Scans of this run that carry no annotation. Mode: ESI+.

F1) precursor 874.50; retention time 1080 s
strong (>30%): 431.316 432.321 469.273 560.310 861.620 862.628
medium (5-30%): 395.296 413.306 433.324 438.302 439.300 453.297 454.302 470.274 501.235 504.335 520.320 521.323 544.336 561.313 562.314 854.490 856.542 863.653 864.627 865.607 867.501
weak (<5%): 864.465

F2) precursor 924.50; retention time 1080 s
strong (>30%): 504.342 520.316
medium (5-30%): 461.243 469.273 470.275 471.272 475.152 480.306 482.360 483.353 505.347 507.228 514.206 518.319 519.279 521.316 522.350 560.309 561.315 900.580 901.377 901.563 902.592 905.465 911.356 914.479 915.996 921.564

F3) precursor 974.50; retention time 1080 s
strong (>30%): 520.317 521.317 522.349 544.339 560.313 561.320
medium (5-30%): 482.358 501.244 523.355 534.303 545.343 546.347 556.223 562.312 950.619 951.633 957.573 962.536 963.722 972.613
weak (<5%): 461.238 504.335 956.631 959.488 959.617 964.754 965.584

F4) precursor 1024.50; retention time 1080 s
strong (>30%): 520.316 522.354 560.313 1003.710 1004.714
medium (5-30%): 482.363 504.343 516.230 521.324 523.363 534.296 544.336 556.210 561.318 562.311 1001.671 1002.659 1005.717 1012.612 1013.613 1014.617 1015.639 1017.627 1018.688 1019.588 1020.716 1021.611 1022.623

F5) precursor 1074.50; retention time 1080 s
strong (>30%): 520.311 560.309 1065.697 1066.699 1067.688
medium (5-30%): 522.328 534.291 544.333 561.311 562.321 741.547 1051.882 1052.541 1055.436 1055.662 1058.628 1059.818 1060.677 1061.604 1063.166 1063.600 1064.535 1064.875 1066.583 1069.540 1070.142 1070.499 1070.692

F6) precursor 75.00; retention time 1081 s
strong (>30%): 59.050
medium (5-30%): 53.003 60.050 60.080 61.036 69.044 70.066 72.045 73.065
weak (<5%): 72.081

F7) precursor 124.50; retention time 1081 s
strong (>30%): 58.064 59.048 118.084
medium (5-30%): 55.055 57.063 59.070 65.039 72.080 73.063 77.038 79.054 80.050 83.091 91.053 93.056 100.074 107.074 108.079 109.010 115.055 119.085 120.086 121.026 121.091 122.096
weak (<5%): 78.042 114.903 117.068

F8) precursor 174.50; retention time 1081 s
strong (>30%): 149.024 158.155 163.042
medium (5-30%): 71.051 73.066 77.038 91.057 93.069 102.093 105.069 107.050 107.083 117.068 130.080 132.098 133.063 135.046 135.102 150.025 151.100 152.148 156.084 158.098 159.162 162.114 165.077 167.085 170.099

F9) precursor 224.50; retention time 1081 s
strong (>30%): 149.025 205.160 219.178 220.186
medium (5-30%): 73.066 77.038 91.055 93.070 95.087 141.003 145.102 147.104 158.028 159.065 160.069 165.056 173.085 177.057 177.124 189.126 191.144 204.134 206.165 207.166 208.133 211.114 217.108 222.113

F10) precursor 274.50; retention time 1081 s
strong (>30%): 149.023
medium (5-30%): 67.054 81.070 95.085 150.028 205.086 256.299 270.315
weak (<5%): 253.216

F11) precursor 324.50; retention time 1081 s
strong (>30%): 147.079 304.299
medium (5-30%): 91.053 112.895 119.085 133.097 145.103 148.083 151.099 175.115 212.233 240.227 255.190 277.217 279.228 299.206 301.218 303.223 304.226 305.300 307.239 309.185 314.346 317.110 317.211 319.128 319.226 320.229

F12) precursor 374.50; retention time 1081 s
strong (>30%): 147.077 149.021 275.258 355.078 355.246 359.193 365.165 365.285 371.257
medium (5-30%): 129.052 167.032 199.927 219.101 279.161 337.279 351.187 353.259 357.179 361.214 363.284 364.265 366.305 367.233 369.125 371.162 371.310 372.235 372.317

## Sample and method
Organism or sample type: Homo sapiens
MS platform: TripleTOF 5600+
Clinical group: NASH without carcinoma
Material: serum
Method: SWATH positive mode
Data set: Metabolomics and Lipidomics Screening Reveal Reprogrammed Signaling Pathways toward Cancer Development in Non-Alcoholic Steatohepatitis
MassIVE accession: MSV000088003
